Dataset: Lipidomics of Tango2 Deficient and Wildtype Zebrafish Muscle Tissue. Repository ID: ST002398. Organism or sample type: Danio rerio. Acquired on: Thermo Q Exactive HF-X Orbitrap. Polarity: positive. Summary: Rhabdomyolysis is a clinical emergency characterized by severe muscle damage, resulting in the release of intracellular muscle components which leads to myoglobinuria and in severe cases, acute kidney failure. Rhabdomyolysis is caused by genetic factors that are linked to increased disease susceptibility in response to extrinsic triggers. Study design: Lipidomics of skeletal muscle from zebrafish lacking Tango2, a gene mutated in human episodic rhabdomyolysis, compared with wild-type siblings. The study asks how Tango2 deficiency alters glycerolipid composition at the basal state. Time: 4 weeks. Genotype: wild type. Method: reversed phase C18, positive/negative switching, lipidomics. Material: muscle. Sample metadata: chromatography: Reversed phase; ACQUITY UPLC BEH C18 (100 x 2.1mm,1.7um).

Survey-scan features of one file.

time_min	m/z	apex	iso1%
7.56	784.5241	3.2e6	60
7.56	1309.4363	2.7e6	76
7.61	623.3863	5.7e6	58
7.64	848.5205	9.7e6	55
7.64	326.3417	4.4e6	24
7.64	568.4280	3.6e6	-
7.64	832.5470	3.6e6	50
7.64	798.5654	2.5e6	50
7.64	549.4093	2.4e6	52
7.64	812.5204	2.3e6	51
7.66	666.6019	4.1e6	-
7.68	734.4757	1.2e7	46
7.68	593.4570	8.3e6	39
7.70	838.5395	3.3e6	49
7.73	368.2346	4.0e6	25
7.73	1106.7818	3.9e6	64
7.73	1500.6262	3.5e6	111
7.73	553.8949	3.1e6	91
7.73	651.3815	2.8e6	48
7.75	806.5315	2.1e7	57
7.75	810.5429	1.7e7	51
7.75	768.5524	2.7e6	60
7.77	814.5379	2.3e7	61
7.77	892.5838	3.6e6	60
7.80	738.5067	9.0e6	47
7.80	852.6113	8.1e6	60
7.80	876.5579	4.3e6	52
7.80	751.6214	4.1e6	-
7.80	700.4900	3.8e6	51
7.82	808.5460	2.8e7	47
7.82	1604.0701	2.2e7	93
7.82	840.4940	1.7e7	50
7.82	765.4462	5.9e6	40
7.82	1502.4102	3.3e6	-
7.82	1554.0536	3.0e6	88
7.89	726.5067	4.8e7	45
7.89	784.4914	2.3e7	56
7.89	643.4723	9.6e6	57
7.89	714.5068	7.8e6	41
7.89	844.5503	3.5e6	48
7.89	758.5317	3.1e6	-
7.89	823.5686	2.4e6	-
7.91	824.5763	3.6e6	45
7.91	864.5517	3.3e6	-
7.93	218.8719	4.6e6	-
7.93	757.4210	2.9e6	-
7.93	1504.0390	2.8e6	79
7.93	725.4717	2.3e6	-
7.96	741.4483	1.0e7	60
7.96	1353.3730	3.9e6	-
7.96	1636.0944	3.9e6	88
7.96	815.4647	3.0e6	-
7.98	784.5462	4.2e7	47
7.98	816.4949	3.9e7	48
7.98	1530.0551	1.9e7	97
7.98	1580.0685	1.5e7	105
7.98	774.5045	9.1e6	50
7.98	1562.0832	8.6e6	85
7.98	868.5840	7.5e6	77
7.98	218.8688	7.1e6	-
7.98	840.5479	7.0e6	77
7.98	1578.0516	6.9e6	86
7.98	1277.3555	4.0e6	-
7.98	518.3245	3.5e6	-
7.98	987.4555	2.7e6	70
7.98	1651.4455	2.7e6	-
7.98	387.2894	2.3e6	-
8.00	890.5079	1.3e7	55
8.00	1704.1034	8.1e6	136
8.00	1654.0836	5.4e6	69
8.00	500.3133	4.3e6	-
8.00	1568.0614	3.7e6	-
8.00	385.2736	3.6e6	-
8.00	1652.0657	3.5e6	94
8.00	1518.0575	2.3e6	-
8.00	790.4777	2.3e6	-
8.02	874.5361	5.2e7	55
8.02	647.4227	4.2e7	44
8.02	665.4326	2.1e7	48
8.02	858.5631	1.4e7	66
8.02	1538.0218	5.7e6	86
8.02	591.3603	5.5e6	41
8.02	609.3700	3.4e6	-
8.02	1612.0408	3.0e6	59
8.02	687.4159	2.7e6	-
8.02	1724.4672	2.5e6	78
8.02	834.5071	2.5e6	57
8.02	774.5639	2.3e6	-
8.05	820.5477	1.2e7	46
8.05	824.5595	2.4e6	-
8.07	619.4723	3.5e7	44
8.07	625.3648	1.1e7	34
8.07	782.4729	5.4e6	45
8.07	703.4114	5.1e6	58
8.07	698.4530	4.0e6	44
8.07	569.3021	3.6e6	36
8.07	741.4873	2.4e6	-
8.09	791.5416	2.3e7	-
8.09	719.3840	4.3e6	-
8.09	739.4809	3.8e6	-
8.09	657.5931	3.3e6	-
8.09	898.5977	2.5e6	-
8.09	640.5844	2.4e6	-
8.09	693.4257	2.3e6	-
8.12	1722.4681	3.8e6	-
8.12	639.5821	3.4e6	-
8.14	368.3524	9.9e6	22
8.14	340.3574	6.8e6	-
8.14	902.4956	4.7e6	50
8.14	311.2944	3.7e6	-
8.14	665.3965	3.2e6	-
8.14	1428.3907	3.2e6	-
8.14	1500.6260	2.5e6	80
8.16	834.5600	3.2e7	50
8.16	844.5867	7.6e6	53
8.18	1606.0860	5.3e7	97
8.18	649.4011	2.1e7	41
8.18	597.4881	1.1e7	36
8.18	791.4588	7.3e6	80
8.18	1662.1071	3.4e6	-
8.20	1131.3160	6.9e6	-
8.20	593.3408	5.5e6	50
8.20	1588.0403	4.9e6	109
8.20	537.2772	4.0e6	-
8.20	1037.4678	3.2e6	-
8.20	1612.0961	3.1e6	-
8.20	1628.0635	2.3e6	108
8.23	1542.6014	3.8e7	114
8.23	1632.1021	3.7e7	100
8.23	866.5106	3.3e7	48
8.23	1638.0533	1.8e7	90
8.23	1580.0695	1.0e7	95
8.23	840.5511	9.6e6	-
8.23	1594.0869	7.3e6	97
8.23	1564.0396	7.0e6	109
8.23	1568.0672	6.9e6	84
8.23	1554.0544	5.2e6	63
8.23	1499.4126	4.3e6	-
8.23	1680.0983	3.8e6	110
8.23	1709.0623	3.5e6	-
8.23	758.4739	3.0e6	-
8.23	1678.0850	3.0e6	-
8.25	736.4909	4.8e7	51
8.25	790.5379	4.2e7	-
8.25	595.4725	4.0e7	36
8.25	832.4897	9.8e6	61
8.25	218.8618	7.8e6	-
8.25	1546.9952	6.9e6	-
8.25	1620.0005	6.2e6	107
8.25	1614.0566	5.1e6	90
8.25	1427.3918	4.8e6	-
8.25	978.7584	4.2e6	62
8.25	1545.9892	4.2e6	-
8.25	1690.0162	4.1e6	114
8.25	1645.0716	3.4e6	-
8.25	1795.4881	2.5e6	144
8.25	712.4710	2.4e6	-
8.27	1230.5373	5.5e7	86
8.27	736.5281	2.4e7	39
8.27	695.4445	2.4e7	48
8.27	827.5380	1.1e7	-
8.27	842.5097	6.6e6	51
8.27	512.4678	3.2e6	-
8.27	1546.6132	2.9e6	-
8.27	612.4657	2.7e6	-
8.27	1272.5638	2.4e6	-
8.29	1130.3166	9.9e6	-
8.29	429.3726	7.9e6	38
8.29	774.5056	7.8e6	-
8.29	812.5804	6.6e6	49
8.29	710.5132	3.5e6	72
8.29	639.3811	3.1e6	-
8.29	748.4890	2.9e6	-
8.29	1251.4658	2.5e6	102
8.31	600.4624	1.3e7	33
8.31	335.2578	1.3e7	30
8.31	605.4174	9.0e6	44
8.31	630.4766	7.1e6	41
8.31	1574.4301	4.3e6	-
8.31	250.0533	3.1e6	-
8.31	1689.0764	2.9e6	-
8.34	866.5696	3.1e7	50
8.34	788.5590	2.4e7	49
8.34	1706.1181	1.9e7	98
8.34	583.4357	1.1e7	33
8.34	1630.0880	9.7e6	108
8.34	623.3859	7.3e6	61
8.34	1500.4111	4.8e6	-
8.34	838.5657	4.2e6	37
8.34	870.5649	4.2e6	-
8.34	696.4754	3.2e6	-
8.34	772.5478	3.0e6	-
8.34	565.4255	2.5e6	-
8.34	567.3232	2.4e6	-
8.34	817.4963	2.2e6	-
8.34	431.3522	2.2e6	-
8.36	679.4485	5.5e7	50
8.36	1352.3731	6.0e6	-
8.36	739.5061	5.4e6	-
8.36	1425.3934	4.8e6	116
8.36	1276.3549	3.2e6	-
8.36	1506.0542	3.2e6	114
8.36	916.5804	2.9e6	65
8.36	1721.4694	2.8e6	-
8.38	846.5641	4.1e7	60
8.38	841.4763	9.3e6	-
8.38	1778.1171	3.6e6	158
8.41	916.5260	4.1e7	57
8.41	884.5776	3.4e7	51
8.41	1664.0703	2.0e7	116
8.41	661.4383	1.4e7	48
8.41	1128.3171	9.3e6	-
8.41	1644.1023	8.5e6	92
8.41	218.8648	8.0e6	-
8.41	1618.0832	5.6e6	86
8.41	1670.1036	5.0e6	-
8.41	1762.1415	4.9e6	145
8.41	1058.2957	4.6e6	-
8.41	1278.3546	4.2e6	-
8.41	605.3755	3.9e6	45
8.41	219.7670	3.0e6	-
8.41	1669.0978	2.8e6	-
8.41	857.4523	2.7e6	-
8.43	1732.1335	2.8e7	110
8.43	750.5040	6.5e6	63
8.43	734.5307	2.3e6	-
8.45	1682.1176	3.6e7	101
8.45	1632.1013	3.3e7	105
8.45	1532.0703	1.3e7	75
8.45	808.4885	1.2e7	68
8.45	1709.1363	9.7e6	50
8.45	712.5275	4.5e6	-
8.45	796.5483	4.2e6	45
8.47	876.5518	3.2e7	50
8.47	702.5067	1.8e7	42
8.47	1582.0859	1.4e7	-
8.47	1572.0022	1.3e7	100
8.47	850.5758	1.0e7	48
8.47	892.5252	1.0e7	46
8.47	1540.0363	9.3e6	83
8.47	1621.1023	6.9e6	-
8.47	1482.0542	5.9e6	73
8.47	1498.4118	3.1e6	-
8.47	1713.1357	2.7e6	-
8.49	1659.1204	2.9e7	62
8.49	1204.3356	6.0e6	-
8.49	724.4899	2.5e6	-
8.49	1503.4093	2.3e6	-
8.52	776.5203	4.1e7	48
8.52	842.5098	2.6e7	51
8.52	810.5621	2.4e7	45
8.52	760.5453	1.0e7	38
8.52	1662.1165	1.0e7	89
8.52	1521.0729	5.8e6	-
8.52	1615.1105	4.4e6	-
8.52	868.5230	2.9e6	-
8.52	1133.3135	2.3e6	-
8.54	822.5648	4.7e7	50
8.54	1508.0708	2.3e7	93
8.54	792.4924	1.1e7	37
8.54	1570.0883	9.8e6	111
8.54	767.4595	6.4e6	52
8.54	663.4181	4.1e6	-
8.54	653.4424	3.8e6	-
8.54	1544.0671	3.6e6	-
8.54	1576.4283	3.5e6	-
8.54	710.4750	3.5e6	-
8.54	765.5630	3.4e6	-
8.54	1484.0608	2.5e6	-
8.56	1640.0688	3.7e7	96
8.56	1056.2974	1.1e7	-
8.56	1622.0196	9.6e6	114
8.56	591.3604	8.7e6	-
8.56	623.3853	4.9e6	-
8.56	1351.3748	4.8e6	-
8.56	981.2799	4.8e6	-
8.56	634.4800	4.0e6	-
8.56	1723.4675	3.9e6	-
8.56	569.4567	3.1e6	-
8.56	717.4461	3.0e6	-
8.56	535.2973	2.6e6	-
8.58	1590.0536	1.9e7	104
8.58	1719.0469	5.0e6	-
8.58	1717.0234	4.3e6	-
8.58	526.2940	2.3e6	-
8.61	858.5053	5.3e7	55
8.61	366.3731	3.6e7	27
8.61	750.5435	2.6e7	49
8.61	874.4796	1.7e7	48
8.61	824.5232	1.2e7	55
8.61	1694.0194	1.0e7	93
8.61	354.2790	6.6e6	-
8.61	683.5043	5.9e6	40
8.61	1602.0550	5.2e6	84
8.61	355.2833	3.6e6	-
8.61	1797.4862	2.9e6	123
8.61	349.3464	2.7e6	-
8.63	834.5643	4.0e7	57
8.63	795.5728	2.9e7	26
8.63	623.5033	2.2e7	46
8.63	851.6372	1.1e7	55
8.63	608.4651	9.6e6	38
8.63	842.5286	8.9e6	-
8.63	1614.0485	7.9e6	107
8.63	883.5310	7.6e6	40
8.63	385.2737	4.3e6	-
8.63	218.8656	3.6e6	-
8.63	1350.3737	3.5e6	-
8.65	340.3574	4.3e7	22
8.65	1648.0388	2.1e7	93
8.65	842.5698	1.8e7	46
8.65	218.8613	1.2e7	-
8.65	1638.0471	9.3e6	122
8.65	1690.0870	8.1e6	117
8.65	870.6029	6.7e6	77
8.65	1871.5068	2.5e6	-
8.67	1534.0871	4.0e7	89
8.67	1599.0303	5.7e6	62
8.67	1795.4883	2.7e6	-
8.69	1634.1184	4.8e7	108
8.69	1583.0910	1.3e7	-
8.69	1132.3149	4.9e6	-
8.69	1647.4500	3.1e6	-
8.69	1578.0539	2.3e6	-
8.72	1660.1350	3.5e7	103
8.72	818.5105	2.8e7	53
8.72	1592.0653	2.1e7	78
8.72	786.5614	2.1e7	53
8.72	1596.1026	1.2e7	-
8.72	1685.1377	8.4e6	-
8.72	743.4644	6.6e6	46
8.72	834.5070	6.3e6	-
8.72	1622.1026	6.3e6	-
8.72	1625.0409	5.6e6	-
8.72	518.3248	3.5e6	-
8.72	1279.3540	3.1e6	-
8.72	759.4391	2.8e6	-
8.72	583.4734	2.4e6	-
8.72	1059.2948	2.3e6	-
8.74	814.5753	4.3e7	54
8.74	1522.0870	2.4e7	85
8.74	1546.0873	1.9e7	107
8.74	1543.0582	1.3e7	66
8.74	218.8580	9.3e6	-
8.74	902.5657	9.1e6	65
8.74	585.4512	7.3e6	50
8.74	1652.1322	6.8e6	96
8.74	602.4790	4.5e6	41
8.74	335.2580	4.4e6	-
8.74	1573.4311	3.4e6	-
8.74	707.4427	3.3e6	-
8.74	886.5898	3.2e6	-
8.76	677.4325	2.2e7	42
8.76	712.4920	1.2e7	39
8.76	884.5778	5.7e6	55
8.76	572.4760	4.5e6	-
8.76	1424.3919	3.9e6	-
8.76	436.7938	3.7e6	-
8.76	1350.3743	3.7e6	-
8.76	767.4628	3.6e6	-
8.76	724.4915	2.8e6	-
8.76	1576.4276	2.6e6	-
8.78	599.5036	3.9e7	45
8.78	826.5364	3.5e7	53
8.78	716.5223	2.0e7	-
8.78	864.5893	1.3e7	59
8.78	842.5094	9.0e6	53
8.78	784.4885	8.1e6	61
8.78	1524.0002	4.9e6	72
8.78	894.5615	4.2e6	-
8.78	859.5318	2.3e6	-
8.78	1516.0411	2.3e6	-
8.80	784.5504	1.6e7	49
8.80	429.3726	1.4e7	32
8.80	726.5428	5.4e6	42
8.80	690.5071	4.7e6	-
8.80	1796.6953	4.5e6	107
8.80	694.4608	3.4e6	-
8.83	531.4078	1.8e7	32
8.83	846.6015	1.8e7	45
8.83	1575.4298	3.5e6	-
8.83	464.4462	2.5e6	-
8.85	738.5433	2.3e7	45
8.85	1484.6316	8.9e6	98
8.85	760.5476	6.8e6	54
8.85	1647.1164	4.8e6	-
8.85	1626.1248	3.5e6	-
8.85	1554.0620	2.3e6	-
8.87	678.5067	3.5e7	38
8.87	776.5205	2.9e7	49
8.87	868.5263	2.6e7	53
8.87	1622.1199	2.2e7	84
8.87	1678.1473	4.7e6	139
8.87	844.5221	4.5e6	62
8.87	908.5433	3.8e6	-
8.87	717.4472	3.3e6	-
8.87	1354.3706	3.1e6	-
8.87	794.4918	2.8e6	-
8.89	672.5066	2.3e7	-
8.89	573.4879	2.0e7	34
